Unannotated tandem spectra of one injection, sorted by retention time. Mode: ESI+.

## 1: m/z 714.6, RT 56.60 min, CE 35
High, above 25% of base peak | 696.4
Mid, 5-25% | 534.4
Low, below 5% | 516.5	552.1

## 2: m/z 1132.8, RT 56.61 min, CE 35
High, above 25% of base peak | 1101.5
Low, below 5% | 665.3	892.4	1043.4	1102.5

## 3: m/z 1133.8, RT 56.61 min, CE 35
High, above 25% of base peak | 1101.4	1102.5
Low, below 5% | 665.3	1043.5	1044.5

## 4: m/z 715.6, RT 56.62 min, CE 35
High, above 25% of base peak | 696.4	697.4
Mid, 5-25% | 534.4
Low, below 5% | 535.4	552.3

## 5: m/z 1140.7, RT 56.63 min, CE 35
High, above 25% of base peak | 1081.6	1082.7	1121.7
Mid, 5-25% | 1083.6	1084.7	1122.7	1123.6
Low, below 5% | 1010.5	1053.6	1054.7	1111.7	1124.7

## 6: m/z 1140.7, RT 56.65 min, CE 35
High, above 25% of base peak | 1081.6	1082.6	1121.7
Mid, 5-25% | 1083.7	1084.7	1122.7	1123.7
Low, below 5% | 1010.6	1011.6	1053.7	1111.6	1112.7	1124.7

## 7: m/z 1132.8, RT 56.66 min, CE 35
High, above 25% of base peak | 1101.4
Low, below 5% | 665.4	1043.5

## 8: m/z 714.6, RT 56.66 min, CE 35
High, above 25% of base peak | 696.4
Mid, 5-25% | 534.4
Low, below 5% | 552.1	697.4

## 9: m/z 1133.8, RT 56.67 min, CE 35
High, above 25% of base peak | 1101.5	1102.5
Low, below 5% | 1043.4

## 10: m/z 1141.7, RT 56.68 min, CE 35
High, above 25% of base peak | 1081.6	1082.7	1121.7
Mid, 5-25% | 1010.7	1083.6	1084.6	1122.7	1123.7
Low, below 5% | 879.4	1011.7	1012.7	1053.8	1054.6	1111.6	1124.7

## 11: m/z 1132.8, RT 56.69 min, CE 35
High, above 25% of base peak | 1101.5
Low, below 5% | 665.3	1043.4	1100.8	1102.6

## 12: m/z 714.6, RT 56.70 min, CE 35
High, above 25% of base peak | 696.4
Mid, 5-25% | 534.4
Low, below 5% | 516.6	552.1	697.4

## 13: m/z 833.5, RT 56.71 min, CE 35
High, above 25% of base peak | 573.5
Mid, 5-25% | 317.4
Low, below 5% | 313.4	574.5

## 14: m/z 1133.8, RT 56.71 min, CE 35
High, above 25% of base peak | 1101.5	1102.6
Low, below 5% | 1043.5	1100.8

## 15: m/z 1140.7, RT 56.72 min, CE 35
High, above 25% of base peak | 1081.7	1082.7	1083.7	1121.6
Mid, 5-25% | 1084.7	1122.7	1123.6
Low, below 5% | 914.6	1010.6	1053.7	1054.7

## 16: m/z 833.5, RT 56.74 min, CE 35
High, above 25% of base peak | 573.5
Mid, 5-25% | 313.4	317.3	802.8
Low, below 5% | 535.5	743.8	801.9	810.8

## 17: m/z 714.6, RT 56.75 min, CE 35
High, above 25% of base peak | 696.3
Mid, 5-25% | 534.5
Low, below 5% | 697.5

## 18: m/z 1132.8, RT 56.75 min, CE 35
High, above 25% of base peak | 1101.4
Mid, 5-25% | 1102.4
Low, below 5% | 665.4	1043.2	1083.7

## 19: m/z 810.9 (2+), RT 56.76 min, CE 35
High, above 25% of base peak | 680.1	736.4	737.1	1164.5
Mid, 5-25% | 666.2	681.1	722.4	723.0	727.7	738.1	788.2	793.4	994.5	1065.5	1066.6	1165.6	1221.6	1222.6

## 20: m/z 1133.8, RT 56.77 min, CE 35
High, above 25% of base peak | 1101.5	1102.4
Low, below 5% | 1043.5	1044.5

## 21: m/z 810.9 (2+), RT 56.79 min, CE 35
High, above 25% of base peak | 680.1	736.4	737.1	788.2	1164.6
Mid, 5-25% | 666.1	667.1	681.0	722.4	723.2	738.0	793.2	1065.4	1066.5	1165.6	1166.7	1221.6	1222.6

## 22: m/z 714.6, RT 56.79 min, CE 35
High, above 25% of base peak | 696.4
Mid, 5-25% | 534.4	697.4
Low, below 5% | 516.4

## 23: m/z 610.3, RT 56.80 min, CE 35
High, above 25% of base peak | 397.3	448.3
Mid, 5-25% | 195.2	236.3	365.2	368.2	398.3	436.1	449.3	577.3	578.3
Low, below 5% | 174.2	366.2	369.4	395.3	399.4	437.3	450.3

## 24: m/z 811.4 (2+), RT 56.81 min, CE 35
High, above 25% of base peak | 666.0	680.1	722.7	736.4	737.1	788.1	1164.5
Mid, 5-25% | 681.1	727.9	738.0	793.2	794.1	1065.5	1066.6	1165.6	1166.6	1221.6	1222.6

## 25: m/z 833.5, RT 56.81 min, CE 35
High, above 25% of base peak | 573.5
Mid, 5-25% | 313.3	317.3	554.2	704.7	793.6	802.0	802.6	809.7	814.8	816.5
Low, below 5% | 261.3	538.5	559.6	695.8	696.6

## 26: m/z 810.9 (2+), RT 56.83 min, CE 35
High, above 25% of base peak | 666.1	680.1	736.4	737.1	788.1	1164.6
Mid, 5-25% | 681.1	722.4	723.2	727.6	793.6	994.5	1065.5	1066.6	1165.6	1166.7	1221.6	1222.6

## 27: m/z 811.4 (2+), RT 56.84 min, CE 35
High, above 25% of base peak | 680.1	736.7
Mid, 5-25% | 666.1	681.1	722.7	723.5	737.6	788.2	789.2	793.2	1065.5	1164.6	1165.6	1221.6	1222.7
Low, below 5% | 794.2	1066.5	1166.6

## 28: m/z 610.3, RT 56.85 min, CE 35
High, above 25% of base peak | 397.2	398.3	448.3	449.3
Mid, 5-25% | 195.1	236.1	365.3	368.3	436.3	577.3	578.3
Low, below 5% | 174.2	369.3	395.3	399.3	404.4	450.5	591.3

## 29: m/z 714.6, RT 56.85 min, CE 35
High, above 25% of base peak | 696.3
Mid, 5-25% | 534.4	697.4
Low, below 5% | 516.6	552.1

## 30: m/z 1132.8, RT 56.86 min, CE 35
High, above 25% of base peak | 1101.4
Mid, 5-25% | 1043.6	1102.3
Low, below 5% | 665.4

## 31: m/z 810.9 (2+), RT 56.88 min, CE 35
High, above 25% of base peak | 680.1	736.6
Mid, 5-25% | 666.1	681.1	722.6	723.7	737.6	788.2	793.4	1065.5	1066.5	1164.5	1165.6	1221.6	1222.7
Low, below 5% | 667.2	994.4	1166.7

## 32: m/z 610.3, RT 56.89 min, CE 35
High, above 25% of base peak | 397.3	448.3	449.3	577.3
Mid, 5-25% | 195.2	236.2	365.2	366.2	368.3	396.3	398.3	436.2	578.3
Low, below 5% | 381.4	395.3	399.4	434.3	592.4

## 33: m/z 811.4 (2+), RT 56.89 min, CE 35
High, above 25% of base peak | 680.1	736.4	737.1	788.2	1164.5
Mid, 5-25% | 666.1	681.2	722.4	723.1	727.6	738.1	793.3	994.4	1065.5	1066.5	1165.5	1221.6	1222.6

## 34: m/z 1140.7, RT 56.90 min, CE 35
High, above 25% of base peak | 1081.6	1082.7	1121.7	1122.6
Mid, 5-25% | 1010.4	1053.6	1083.7	1084.8	1123.8
Low, below 5% | 880.0	914.4	966.0	1011.5	1124.8

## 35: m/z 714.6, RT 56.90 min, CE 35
High, above 25% of base peak | 696.4
Mid, 5-25% | 516.6	534.4	697.5
Low, below 5% | 552.4

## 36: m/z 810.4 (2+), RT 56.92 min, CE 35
High, above 25% of base peak | 679.8	680.6	736.7
Mid, 5-25% | 666.0	666.7	722.6	727.9	737.6	788.2	793.4	1065.6	1066.5	1164.6	1165.6	1221.7
Low, below 5% | 308.5	723.4	1166.5

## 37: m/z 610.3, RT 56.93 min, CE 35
High, above 25% of base peak | 397.2	448.2
Mid, 5-25% | 195.2	236.2	365.4	368.2	398.3	436.2	449.3	577.3	578.4
Low, below 5% | 366.3	399.3	434.3	437.3	450.2	592.4	593.4

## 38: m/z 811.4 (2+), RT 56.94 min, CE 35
High, above 25% of base peak | 680.1	736.4	737.1	1164.6
Mid, 5-25% | 666.1	667.1	681.2	722.4	723.2	727.8	738.2	788.1	789.1	793.6	1065.5	1165.6	1221.6	1222.7

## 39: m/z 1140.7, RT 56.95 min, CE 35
High, above 25% of base peak | 1081.7	1082.7	1083.7	1121.6
Mid, 5-25% | 1010.6	1081.1	1084.6	1122.7	1123.8
Low, below 5% | 897.8	1011.8	1053.7	1111.6	1124.7

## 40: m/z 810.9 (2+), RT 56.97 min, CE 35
High, above 25% of base peak | 679.8	680.5	736.6
Mid, 5-25% | 665.9	666.6	722.7	737.5	788.2	789.1	793.6	1065.6	1164.6	1165.6	1221.6	1222.7
Low, below 5% | 727.6	994.5	1066.6

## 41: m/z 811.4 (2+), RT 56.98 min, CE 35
High, above 25% of base peak | 680.1	722.6	736.4	737.1	1164.5
Mid, 5-25% | 666.2	681.1	727.8	738.1	787.9	788.6	793.2	1065.5	1066.6	1165.6	1166.7	1221.6	1222.6

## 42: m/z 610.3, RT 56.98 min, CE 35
High, above 25% of base peak | 397.2	448.3
Mid, 5-25% | 195.1	236.2	365.3	366.3	368.1	398.3	436.3	449.3	577.3	578.3
Low, below 5% | 224.2	369.3	395.5	450.3	591.3	592.4

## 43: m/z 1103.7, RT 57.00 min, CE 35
High, above 25% of base peak | 665.3	666.3	1043.5	1083.6
Mid, 5-25% | 339.2	485.4	486.3	607.4	632.4	647.3	648.4	667.2	834.4	891.6	892.4	1044.5	1045.6	1084.7

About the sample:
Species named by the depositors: Solanum melongena
Instrument: LTQ-FT (Thermo Fisher Scientific)
Sample: tissue: fruit; organism: Solanum melongena; cultivar: Senryounigou
Study: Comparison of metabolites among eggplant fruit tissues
